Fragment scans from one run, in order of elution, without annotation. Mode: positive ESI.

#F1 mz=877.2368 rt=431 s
59.0627, 8; 184.0743, 8; 184.0971, 1; 185.0788, 2; 493.3794, 3; 577.5166, 11;
577.5319, 2; 603.5303, 6; 735.5405, 6; 784.5745, 5; 785.5374, 1; 794.5786, 11;
795.6105, 3; 807.6459, 3; 817.5074, 2; 818.5397, 6; 822.6371, 1; 822.6736, 9;
877.2442, 100

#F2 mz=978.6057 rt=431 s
184.0744, 3; 725.4907, 3; 725.5100, 3; 784.5856, 100; 796.5961, 4; 961.5539, 5;
978.6097, 31

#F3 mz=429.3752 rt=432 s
149.1009, 8; 163.1104, 5; 165.0900, 50; 173.1324, 4; 191.1023, 2; 219.1392, 5;
233.1503, 3; 247.1648, 2; 331.2649, 4; 399.3072, 9; 429.3781, 100

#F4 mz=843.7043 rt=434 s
184.0729, 20; 785.6480, 100

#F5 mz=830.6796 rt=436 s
184.0738, 17; 772.6198, 100; 830.6757, 25

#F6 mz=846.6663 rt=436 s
184.0746, 12; 788.6145, 100; 846.6593, 20

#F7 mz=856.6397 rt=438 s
184.0739, 14; 797.6183, 1; 798.6334, 26; 856.6386, 100

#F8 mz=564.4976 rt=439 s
151.0753, 5; 161.0957, 6; 175.1101, 7; 177.0903, 5; 193.1181, 4; 203.1035, 9;
205.1252, 3; 221.1171, 33; 277.1856, 5; 295.1849, 5; 295.2007, 5; 415.3564, 15;
473.3893, 6; 547.4711, 100; 547.5223, 5; 564.4903, 7; 564.5054, 5

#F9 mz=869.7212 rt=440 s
184.0739, 17; 811.6679, 100; 869.7186, 14

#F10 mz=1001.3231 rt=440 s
281.0506, 21; 282.0524, 11; 283.0488, 10; 299.0685, 9; 341.0171, 17; 342.0169, 17;
343.0150, 14; 355.0698, 62; 356.0706, 51; 357.0674, 45; 358.0688, 19; 371.1011, 68;
372.1026, 59; 373.0999, 52; 374.1012, 25; 429.0874, 44; 430.0877, 47; 431.0860, 40;
432.0870, 24; 445.1210, 30; 446.1200, 38; 447.1181, 36; 448.1177, 21; 503.1084, 12;
504.1066, 21; 505.1040, 22; 506.1050, 15; 966.2501, 100

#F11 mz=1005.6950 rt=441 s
184.0738, 11; 811.6683, 100; 1005.6877, 25

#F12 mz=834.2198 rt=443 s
223.0642, 7; 266.9994, 6; 281.0522, 13; 285.0097, 2; 297.0833, 5; 299.0625, 4;
341.0189, 16; 355.0713, 50; 359.0298, 3; 371.1020, 58; 429.0894, 27; 445.1205, 36;
447.1001, 3; 503.1067, 4; 519.1393, 5; 650.5843, 2; 774.5770, 3; 834.2178, 100

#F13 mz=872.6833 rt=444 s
184.0735, 18; 439.2690, 3; 814.6307, 100

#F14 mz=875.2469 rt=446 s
59.0631, 11; 184.0735, 7; 816.6332, 2; 872.4714, 1; 875.2446, 100

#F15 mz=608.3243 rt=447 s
215.1509, 2; 216.1494, 2; 223.0531, 2; 224.0547, 2; 245.1817, 2; 272.2098, 3;
273.2147, 2; 279.1118, 4; 280.1165, 5; 281.1197, 7; 282.1205, 5; 299.1323, 2;
313.2705, 5; 335.1799, 3; 335.2582, 2; 336.1827, 7; 337.1837, 5; 337.2761, 2;
338.1862, 3; 343.0891, 1; 345.0803, 2; 363.1057, 2; 384.0875, 2; 496.2034, 2;
552.2546, 4; 573.4883, 14; 591.5045, 9; 608.3256, 100

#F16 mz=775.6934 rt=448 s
184.0735, 100; 185.0761, 31; 186.0780, 12; 757.6469, 6; 773.1624, 4

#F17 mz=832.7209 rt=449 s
184.0733, 55; 185.0760, 8; 773.6500, 8; 774.6522, 100

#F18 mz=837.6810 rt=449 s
184.0735, 18; 266.9965, 1; 281.0528, 1; 282.0504, 1; 283.0479, 1; 342.0208, 1;
355.0685, 3; 356.0708, 3; 357.0686, 3; 358.0683, 2; 371.1007, 2; 372.1020, 2;
373.1006, 2; 374.0997, 1; 430.0894, 1; 431.0909, 1; 432.0840, 1; 445.1237, 1;
446.1201, 1; 447.1212, 1; 448.1090, 1; 653.5523, 1; 654.5573, 2; 778.5426, 3;
778.5912, 2; 779.5740, 1; 821.6424, 1; 837.6714, 100

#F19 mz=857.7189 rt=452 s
184.0734, 18; 799.6672, 100; 857.7172, 14

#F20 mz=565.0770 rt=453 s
195.0340, 31; 268.9501, 8; 310.9972, 3; 329.0082, 23; 353.0379, 3; 369.8639, 3;
371.0525, 100; 519.4692, 8; 565.0764, 18

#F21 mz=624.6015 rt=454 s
59.0625, 16; 196.0383, 1; 221.0851, 1; 326.2782, 4; 337.2649, 2; 338.2804, 1;
519.4371, 1; 548.5380, 3; 589.4577, 3; 589.5154, 28; 624.6052, 100

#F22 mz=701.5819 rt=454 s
59.0634, 24; 184.0749, 2; 429.3762, 1; 430.3746, 1; 603.5154, 1; 641.3282, 5;
701.5803, 100

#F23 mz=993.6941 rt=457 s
184.0735, 12; 799.6658, 100; 933.6243, 5; 993.6925, 29

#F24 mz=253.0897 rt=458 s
59.0630, 39; 88.9384, 4; 116.9686, 83; 134.9785, 4; 152.9907, 3; 195.0356, 100;
253.0905, 13

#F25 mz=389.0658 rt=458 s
116.9678, 32; 134.9800, 6; 195.0356, 100; 371.0557, 22; 389.0677, 6

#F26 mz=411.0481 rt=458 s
217.0193, 100; 411.0521, 13

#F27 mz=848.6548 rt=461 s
184.0736, 18; 789.6736, 2; 790.6335, 28; 848.6517, 100

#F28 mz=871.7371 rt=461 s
184.0740, 17; 813.6822, 100; 871.7372, 12

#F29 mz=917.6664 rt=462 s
253.0870, 6; 652.6049, 9; 722.5105, 3; 723.5147, 12; 776.5898, 32; 820.1525, 3;
835.6651, 100; 859.4887, 4; 917.6641, 76

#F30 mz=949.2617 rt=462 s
59.0600, 2; 59.0652, 3; 59.0685, 1; 184.0790, 2; 605.5973, 6; 606.6212, 8;
835.6912, 9; 930.7170, 14; 949.2512, 100

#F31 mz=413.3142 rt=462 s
146.8705, 13; 148.8936, 19; 232.9835, 71; 233.0048, 8; 250.9940, 37; 293.0059, 100;
311.0145, 62; 353.0352, 36; 404.3071, 11; 413.3156, 58

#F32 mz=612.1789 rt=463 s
221.0875, 3; 263.2321, 3; 267.0042, 6; 268.9957, 3; 281.0466, 5; 313.2729, 8;
314.2757, 14; 337.2775, 5; 338.2791, 12; 339.2745, 3; 355.0685, 13; 356.0637, 3;
357.0727, 13; 576.5078, 100; 577.5090, 33; 612.1786, 45

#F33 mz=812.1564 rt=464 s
184.0740, 53; 185.0755, 5; 586.5869, 10; 626.5833, 46; 626.6248, 4; 627.5839, 20;
628.5875, 43; 652.5969, 22; 750.5696, 48; 751.5838, 28; 752.5806, 78; 776.5984, 39;
777.5951, 19; 786.2150, 3; 787.6694, 74; 788.6439, 10; 788.6707, 48; 796.6888, 3;
809.6494, 100; 810.6553, 67; 812.1648, 27

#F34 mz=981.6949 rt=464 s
184.0738, 13; 787.6675, 100; 981.6902, 21

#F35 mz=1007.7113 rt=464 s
184.0732, 12; 813.6825, 100; 1007.7125, 22

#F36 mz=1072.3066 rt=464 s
221.0845, 4; 223.0639, 3; 266.9996, 4; 281.0516, 12; 295.1025, 2; 297.0834, 4;
299.0619, 4; 341.0183, 12; 355.0706, 42; 359.0286, 3; 371.1019, 48; 415.0367, 4;
429.0891, 35; 445.1208, 38; 503.1077, 19; 519.1396, 9; 577.1250, 6; 593.1552, 1;
667.1721, 2; 799.1804, 2; 815.2087, 3; 1021.2341, 4; 1037.2692, 37; 1068.8562, 2;
1072.3037, 100

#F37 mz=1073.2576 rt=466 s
221.0847, 7; 223.0635, 6; 266.9994, 7; 281.0513, 25; 282.0519, 9; 297.0827, 7;
299.0618, 6; 341.0178, 23; 342.0184, 11; 355.0703, 90; 356.0714, 51; 359.0286, 5;
371.1016, 92; 372.1025, 54; 415.0366, 5; 429.0889, 59; 430.0900, 42; 445.1198, 61;
446.1211, 45; 503.1074, 26; 504.1071, 24; 519.1360, 12; 520.1383, 12; 577.1243, 6;
578.1257, 8; 1022.2372, 9; 1038.2699, 100; 1069.8529, 6

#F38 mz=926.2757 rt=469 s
223.0648, 1; 268.9736, 1; 281.0551, 7; 341.0205, 10; 355.0689, 29; 357.0770, 2;
359.0213, 1; 371.0980, 25; 372.1120, 2; 373.1017, 3; 429.0780, 6; 429.0988, 7;
430.0827, 2; 445.1200, 24; 446.1229, 1; 503.0991, 2; 503.1258, 1; 519.1347, 2;
813.6805, 3; 835.6477, 4; 867.6633, 1; 891.2470, 4; 896.1411, 1; 926.2673, 100

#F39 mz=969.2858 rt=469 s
59.0646, 6; 223.0590, 3; 281.0613, 2; 282.0595, 3; 297.0741, 2; 299.0672, 4;
341.0206, 6; 342.0364, 12; 355.0748, 12; 356.0716, 7; 371.1002, 8; 372.1071, 3;
401.9961, 2; 415.0360, 7; 416.0370, 1; 429.0757, 5; 489.0422, 5; 563.0575, 3;
563.0773, 4; 564.0824, 18; 579.0872, 1; 579.1021, 5; 580.1121, 12; 637.0944, 5;
653.1442, 6; 776.5871, 5; 835.6649, 2; 969.2933, 100

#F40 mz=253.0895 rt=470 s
59.0635, 38; 88.9369, 5; 114.9522, 3; 116.9683, 74; 134.9788, 5; 195.0355, 100;
253.0894, 12

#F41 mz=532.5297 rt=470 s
89.0612, 18; 133.0869, 5; 151.0966, 53; 333.3085, 5; 347.3155, 3; 403.2380, 3;
515.3651, 3; 515.4003, 3; 532.5294, 100

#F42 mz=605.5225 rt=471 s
57.0737, 1; 59.0653, 12; 215.1503, 1; 217.0207, 9; 267.1183, 2; 271.2050, 6;
279.1104, 4; 279.1278, 2; 335.1725, 6; 335.1896, 3; 343.0723, 7; 411.0434, 17;
479.4414, 1; 493.1991, 2; 549.2490, 2; 549.2821, 4; 603.3718, 5; 603.5988, 4;
605.5208, 100

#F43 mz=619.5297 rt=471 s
95.0898, 3; 337.2787, 12; 339.2860, 9; 527.4855, 5; 601.5114, 71; 619.5297, 100

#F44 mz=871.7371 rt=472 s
184.0737, 17; 813.6839, 100; 871.7340, 14

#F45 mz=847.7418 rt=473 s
184.0747, 16; 652.5988, 9; 662.6109, 4; 685.6448, 6; 776.5858, 5; 789.6802, 100;
847.7345, 11

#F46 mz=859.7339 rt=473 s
184.0736, 17; 801.6837, 100; 859.7348, 16

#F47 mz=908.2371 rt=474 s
223.0647, 3; 266.9989, 3; 281.0516, 10; 297.0823, 4; 299.0622, 3; 341.0177, 11;
355.0700, 35; 359.0277, 2; 371.1015, 40; 415.0381, 1; 429.0891, 20; 445.1201, 28;
503.1046, 5; 519.1382, 6; 521.1177, 2; 908.2360, 100

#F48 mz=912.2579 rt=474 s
281.0518, 24; 282.0534, 15; 283.0503, 24; 299.0752, 17; 341.0201, 21; 343.0151, 27;
355.0702, 63; 356.0702, 54; 357.0681, 98; 358.0695, 36; 359.0690, 23; 371.1005, 59;
372.1016, 58; 373.1000, 100; 374.0997, 36; 375.0992, 25; 429.0905, 21; 430.0905, 24;
431.0866, 55; 432.0880, 22; 433.0857, 17; 445.1200, 31; 446.1212, 31; 447.1172, 72;
448.1191, 38; 449.1176, 32; 521.1398, 15; 853.6875, 44

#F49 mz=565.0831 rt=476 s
195.0369, 25; 268.9521, 4; 310.9956, 5; 329.0096, 17; 353.0439, 3; 371.0543, 100;
491.4055, 4; 565.0906, 8

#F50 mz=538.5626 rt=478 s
59.0641, 100; 238.9951, 7; 281.0484, 8; 497.2849, 20; 505.1111, 40; 520.5233, 10;
521.1335, 20; 521.5256, 41; 521.5497, 46

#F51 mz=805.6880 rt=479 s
125.0013, 1; 184.0743, 13; 185.0751, 9; 186.0794, 8; 622.4797, 1; 762.5135, 1;
787.6699, 3; 801.6720, 1; 802.6733, 1; 802.6921, 1; 805.6878, 100

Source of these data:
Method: positive ion mode
Run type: pooled QC
Dataset: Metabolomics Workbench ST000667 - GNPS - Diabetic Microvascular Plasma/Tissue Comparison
